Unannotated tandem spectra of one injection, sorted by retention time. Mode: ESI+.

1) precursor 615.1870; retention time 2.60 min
[[301.071:20] / [337.105:100] / [338.105:23]]

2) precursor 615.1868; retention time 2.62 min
[[205.052:5] / [212.030:4] / [249.042:4] / [258.960:4] / [301.073:18] / [302.083:7] / [337.105:100] / [338.105:26] / [339.110:9] / [356.858:6] / [428.083:5] / [436.869:5] / [443.988:5] / [445.840:6] / [538.906:5]]

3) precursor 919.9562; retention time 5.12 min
[[115.085:18] / [136.075:35] / [169.131:23] / [183.150:63] / [198.125:33] / [211.144:62] / [217.134:32] / [226.118:100] / [226.155:21] / [245.128:19] / [323.168:18] / [342.180:17] / [354.175:36] / [436.249:40] / [483.296:17] / [507.224:32] / [640.384:24] / [753.444:20]]

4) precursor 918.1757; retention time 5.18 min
[[101.074:14] / [169.135:14] / [183.149:52] / [198.123:30] / [205.119:15] / [211.143:33] / [217.134:17] / [226.119:100] / [227.099:20] / [323.169:36] / [337.151:14] / [379.229:17] / [436.251:23] / [440.258:18] / [470.291:15] / [583.834:26] / [604.331:17] / [624.380:20]]

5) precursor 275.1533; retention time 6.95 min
[[146.992:6] / [147.049:6] / [155.033:6] / [189.118:7] / [189.937:6] / [194.935:8] / [201.038:5] / [218.861:6] / [219.047:7] / [220.045:8] / [239.130:25] / [248.942:6] / [257.138:15] / [258.144:7] / [273.174:7] / [275.153:100]]

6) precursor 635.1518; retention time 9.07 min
[[150.064:6] / [172.061:7] / [194.933:9] / [247.202:5] / [264.274:6] / [300.063:7] / [303.188:5] / [337.113:7] / [351.053:7] / [368.722:5] / [375.083:6] / [387.707:6] / [632.415:6] / [633.065:5] / [633.147:100] / [635.146:46]]

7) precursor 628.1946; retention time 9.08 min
[[167.055:27] / [223.065:86] / [224.069:13] / [225.043:35] / [266.998:18] / [281.052:25] / [285.009:45] / [286.014:21] / [297.082:12] / [299.063:77] / [301.052:14] / [303.019:13] / [355.070:100] / [356.071:32] / [357.077:12] / [359.028:42] / [371.102:18] / [373.078:15]]

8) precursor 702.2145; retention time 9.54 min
[[167.055:23] / [184.072:23] / [223.064:54] / [225.042:43] / [281.049:16] / [285.012:30] / [286.012:14] / [299.063:78] / [300.064:16] / [303.021:16] / [355.070:100] / [356.071:40] / [357.068:42] / [359.029:74] / [360.030:17] / [371.102:22] / [373.081:17] / [429.084:22]]

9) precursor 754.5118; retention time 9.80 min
[[87.043:39] / [117.093:73] / [157.119:32] / [200.119:59] / [204.178:44] / [233.175:42] / [313.200:33] / [341.193:31] / [359.197:33] / [362.276:35] / [371.251:34] / [417.240:43] / [475.287:100] / [533.358:30] / [591.374:36] / [649.406:67] / [707.468:34] / [708.461:38]]

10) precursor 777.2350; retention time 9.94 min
[[149.046:9] / [223.061:14] / [225.043:13] / [281.051:13] / [285.007:18] / [297.080:13] / [299.061:46] / [300.072:10] / [303.020:12] / [342.028:9] / [355.069:100] / [356.075:26] / [357.067:23] / [359.031:45] / [371.101:18] / [372.101:15] / [373.080:14] / [429.088:9]]

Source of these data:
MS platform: maXis
Sample: run type: blank; method: positive ESI, C18 RP-UPLC, maXis Impact, methanol blank
Repository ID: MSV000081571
